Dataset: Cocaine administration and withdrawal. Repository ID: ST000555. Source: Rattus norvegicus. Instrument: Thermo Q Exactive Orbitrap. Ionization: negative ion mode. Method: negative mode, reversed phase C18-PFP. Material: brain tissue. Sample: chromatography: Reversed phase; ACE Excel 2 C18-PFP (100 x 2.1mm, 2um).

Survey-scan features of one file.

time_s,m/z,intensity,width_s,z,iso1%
63,217.0,1.3e4,3,1,13
63,359.1,6.3e3,4,1,28
64,242.1,8.8e3,2,-,-
65,165.0,2.4e4,6,-,-
65,254.1,2.2e4,2,-,-
65,767.0,9.9e3,3,1,28
65,865.0,6.6e3,6,1,31
66,665.2,7.1e3,3,1,28
66,849.0,7.1e3,4,1,54
67,299.1,2.5e4,2,1,18
67,286.1,9.4e3,2,-,-
68,346.1,3.6e4,2,1,11
68,276.1,1.9e4,4,-,-
68,168.1,1.2e4,2,-,-
68,355.1,1.1e4,2,1,25
68,322.2,8.5e3,2,1,33
68,577.2,2.5e4,3,1,22
68,632.1,8.3e3,2,1,24
68,553.0,8.0e3,2,1,35
69,542.4,6.8e3,3,1,44
69,233.1,9.3e3,2,-,-
70,361.1,6.4e3,2,-,-
71,359.1,1.1e4,2,1,19
71,929.2,9.0e3,2,1,23
71,434.3,5.3e3,2,-,-
71,135.0,3.3e4,3,1,6
71,494.9,1.6e4,2,1,19
71,216.1,8.3e3,3,-,-
71,187.1,6.0e3,2,-,-
72,180.1,2.8e4,3,1,12
72,358.1,1.4e4,2,-,-
74,235.0,1.6e4,4,-,-
74,191.1,1.7e4,3,1,22
74,277.2,7.8e3,4,-,-
75,206.1,2.0e4,3,1,18
75,236.1,1.7e4,4,1,18
75,447.0,9.7e3,2,1,39
75,299.1,5.6e3,2,-,-
75,466.0,1.6e4,2,1,21
77,461.2,1.6e4,2,1,30
77,396.2,6.4e3,3,1,24
77,230.2,6.8e3,2,-,-
78,335.1,6.8e3,2,-,-
78,215.2,6.6e3,2,-,-
78,598.3,5.9e3,2,-,-
79,398.2,2.6e4,2,1,19
79,137.1,1.4e4,2,-,-
79,499.3,1.3e4,1,1,32
79,273.1,1.4e4,2,-,-
79,582.3,1.2e4,2,1,25
79,470.2,5.6e3,2,-,-
79,588.3,5.6e3,2,1,30
80,656.3,3.0e4,3,1,25
80,370.2,1.6e4,2,1,18
80,657.0,1.5e4,3,1,9
80,473.1,1.2e4,2,-,-
80,385.1,3.0e4,2,1,17
80,760.3,9.5e3,2,1,39
80,515.1,6.3e3,2,-,-
80,491.2,6.1e3,3,1,48
81,623.2,7.4e3,2,-,-
81,379.2,6.1e3,3,1,26
81,841.3,2.8e4,2,1,44
81,224.1,2.0e4,2,-,-
81,922.7,1.1e4,2,-,-
81,503.1,1.0e4,2,1,29
81,581.4,7.4e3,2,-,-
81,148.1,5.8e3,2,-,-
82,401.2,3.5e4,2,1,22
82,188.1,2.5e4,2,1,10
82,820.4,1.3e4,3,1,21
82,116.1,1.2e4,2,-,-
82,399.2,1.1e4,2,1,24
82,266.1,1.1e4,2,-,-
82,274.1,2.8e4,2,1,18
82,922.2,2.2e4,2,1,31
82,661.9,1.4e4,1,-,-
82,358.2,1.3e4,2,-,-
82,215.1,6.2e3,3,1,23
82,599.5,5.7e3,2,-,-
83,966.7,5.4e3,2,-,-
83,194.1,3.3e4,2,1,12
83,486.4,3.0e4,2,-,-
83,439.1,8.9e3,2,-,-
83,521.2,7.8e3,3,-,-
83,433.3,6.4e3,4,-,-
83,385.2,5.9e3,1,-,-
83,341.1,6.6e3,2,-,-
83,303.0,6.4e3,2,1,21
83,445.1,6.1e3,3,-,-
83,472.3,6.0e3,2,-,-
83,306.1,5.9e3,2,1,26
83,200.1,5.7e3,2,-,-
83,482.0,5.3e3,2,-,-
83,190.1,5.2e3,2,-,-
84,386.2,3.0e4,1,1,25
84,155.1,1.2e4,2,1,15
84,178.1,6.0e3,4,-,-
84,179.1,3.0e4,2,1,17
84,374.0,2.6e4,2,-,-
84,423.0,2.5e4,2,-,-
84,424.1,1.3e4,2,1,14
84,344.1,8.5e3,2,-,-
85,329.1,2.2e4,2,1,20
85,381.2,1.9e4,2,1,29
85,461.4,1.7e4,3,-,-
85,404.2,1.5e4,2,1,25
85,359.2,5.5e3,2,-,-
85,310.0,3.6e4,2,1,12
85,342.1,6.8e3,3,-,-
85,528.9,1.0e4,2,-,-
85,116.1,7.5e3,3,-,-
85,146.1,6.4e3,2,1,19
86,374.1,3.5e4,2,1,20
86,380.2,1.8e4,2,-,-
86,476.0,3.5e4,1,1,28
86,489.9,1.1e4,3,1,26
86,302.0,8.8e3,2,-,-
87,501.2,3.5e4,1,1,32
87,204.1,2.3e4,2,-,-
87,454.2,1.5e4,3,1,34
87,290.1,1.1e4,2,1,19
87,422.2,1.0e4,2,-,-
87,206.1,8.8e3,2,-,-
87,622.2,7.8e3,2,-,-
87,201.1,6.2e3,2,-,-
87,317.1,1.2e4,2,-,-
87,400.2,1.0e4,3,1,24
88,494.8,2.3e4,2,1,15
88,453.2,1.3e4,2,-,-
88,224.1,8.7e3,2,-,-
88,482.1,8.5e3,2,-,-
88,389.2,6.9e3,3,-,-
88,272.2,6.9e3,2,-,-
88,429.2,6.0e3,3,-,-
88,483.2,5.7e3,2,-,-
88,484.1,5.4e3,2,1,44
88,243.1,3.7e4,2,1,28
88,236.1,1.6e4,2,1,20
88,394.1,7.9e3,2,-,-
88,506.2,7.3e3,2,1,32
89,440.2,1.4e4,3,1,24
89,549.3,6.0e3,3,-,-
89,221.1,2.7e4,2,-,-
89,324.2,2.0e4,3,1,13
89,167.1,1.7e4,3,1,20
89,465.2,1.1e4,2,1,43
89,256.2,9.8e3,2,-,-
89,219.1,8.6e3,2,-,-
89,940.2,5.6e3,2,-,-
89,583.4,5.6e3,2,1,38
89,330.2,5.2e3,2,-,-
90,350.1,3.7e4,5,1,17
90,289.2,8.8e3,2,-,-
90,629.0,8.2e3,2,1,34
90,647.2,5.6e3,3,1,50
90,499.1,5.6e3,2,1,41
90,216.1,3.3e4,2,1,16
90,206.1,3.3e4,2,1,9
90,622.0,2.5e4,1,1,29
90,419.2,1.1e4,2,-,-
90,302.1,1.1e4,2,-,-
90,301.2,7.8e3,2,-,-
91,274.2,1.2e4,2,-,-
91,259.2,9.6e3,2,1,22
91,257.1,2.8e4,2,1,22
91,476.2,2.7e4,2,1,16
91,755.8,1.7e4,2,-,-
91,228.2,1.5e4,2,-,-
91,503.1,1.4e4,2,1,21
91,305.2,7.9e3,2,-,-
91,882.1,7.5e3,3,-,-
91,227.2,6.6e3,2,-,-
91,111.1,6.3e3,3,-,-
91,663.2,5.9e3,2,1,29
91,736.1,2.5e4,1,1,38
91,451.0,1.7e4,2,-,-
91,452.2,8.5e3,5,-,-
91,627.2,8.0e3,3,1,62
92,835.1,2.0e4,3,1,44
92,444.2,1.6e4,3,-,-
92,681.1,1.5e4,3,-,-
92,598.0,1.2e4,4,1,44
92,279.1,9.1e3,2,-,-
92,568.2,7.2e3,2,-,-
92,251.0,6.0e3,3,-,-
92,330.1,2.4e4,2,-,-
92,598.3,1.3e4,4,-,-
92,865.4,1.2e4,3,-,-
92,712.1,1.1e4,2,-,-
92,256.3,8.2e3,2,-,-
93,542.9,2.5e4,1,1,35
93,208.1,2.0e4,2,1,11
93,597.5,7.5e3,2,-,-
93,411.2,6.1e3,3,-,-
93,744.0,5.7e3,3,1,33
93,359.2,5.6e3,3,-,-
93,550.7,7.7e3,3,-,-
94,420.2,1.6e4,2,1,24
94,229.1,1.1e4,2,-,-
